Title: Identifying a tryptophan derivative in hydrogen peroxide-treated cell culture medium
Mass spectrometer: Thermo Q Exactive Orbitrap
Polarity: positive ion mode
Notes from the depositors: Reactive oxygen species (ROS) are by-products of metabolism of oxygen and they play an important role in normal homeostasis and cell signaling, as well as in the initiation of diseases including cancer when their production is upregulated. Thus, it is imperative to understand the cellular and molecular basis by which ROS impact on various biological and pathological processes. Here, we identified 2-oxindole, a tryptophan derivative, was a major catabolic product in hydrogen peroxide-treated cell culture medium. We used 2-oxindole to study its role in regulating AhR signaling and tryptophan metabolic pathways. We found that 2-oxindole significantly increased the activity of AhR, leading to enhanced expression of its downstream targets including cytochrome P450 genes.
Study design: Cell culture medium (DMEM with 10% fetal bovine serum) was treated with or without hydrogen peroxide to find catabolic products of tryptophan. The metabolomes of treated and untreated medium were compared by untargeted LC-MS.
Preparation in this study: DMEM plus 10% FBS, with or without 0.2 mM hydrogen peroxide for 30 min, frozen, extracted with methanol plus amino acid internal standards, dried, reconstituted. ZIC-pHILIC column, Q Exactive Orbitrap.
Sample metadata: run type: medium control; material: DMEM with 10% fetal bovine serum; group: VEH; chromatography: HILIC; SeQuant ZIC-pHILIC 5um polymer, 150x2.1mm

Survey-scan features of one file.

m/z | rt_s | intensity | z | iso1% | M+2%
252.1009 | 474 | 5.5e4 | - | - | -
88.0398 | 474 | 4.6e4 | - | - | -
149.0634 | 474 | 4.3e4 | - | - | -
132.1219 | 474 | 3.5e4 | - | - | -
216.0574 | 474 | 3.3e4 | - | - | -
261.1435 | 474 | 3.1e4 | - | - | -
137.0821 | 474 | 2.8e4 | - | - | -
124.0414 | 474 | 2.7e4 | - | - | -
150.0920 | 475 | 1.0e5 | - | - | -
155.9651 | 475 | 6.3e4 | - | - | -
149.9576 | 475 | 5.9e4 | - | - | -
266.1602 | 475 | 5.3e4 | - | - | -
211.9257 | 475 | 3.7e4 | - | - | -
251.0668 | 475 | 2.6e4 | - | - | -
106.0501 | 477 | 3.5e5 | - | - | -
140.0532 | 477 | 7.0e4 | - | - | -
104.1073 | 477 | 2.7e4 | - | - | -
138.0661 | 477 | 2.6e4 | - | - | -
239.1129 | 477 | 2.6e4 | - | - | -
227.0630 | 478 | 8.4e4 | - | - | -
73.0766 | 478 | 8.0e4 | - | - | -
192.0236 | 478 | 7.6e4 | - | - | -
144.1016 | 478 | 5.6e4 | - | - | -
164.9809 | 478 | 5.6e4 | - | - | -
157.0769 | 478 | 3.9e4 | - | - | -
132.1301 | 480 | 1.5e5 | - | - | -
87.0268 | 480 | 1.1e5 | - | - | -
133.0601 | 480 | 7.5e4 | - | - | -
138.0784 | 480 | 7.1e4 | - | - | -
115.0867 | 480 | 4.7e4 | - | - | -
170.0418 | 480 | 3.9e4 | - | - | -
89.0423 | 480 | 3.2e4 | - | - | -
270.0573 | 480 | 3.1e4 | - | - | -
154.0721 | 482 | 3.1e5 | - | - | -
194.0215 | 482 | 1.5e5 | - | - | -
161.0915 | 482 | 9.4e4 | - | - | -
138.0186 | 482 | 8.6e4 | - | - | -
156.1776 | 482 | 6.8e4 | - | - | -
157.0643 | 482 | 6.0e4 | - | - | -
213.0939 | 482 | 4.2e4 | - | - | -
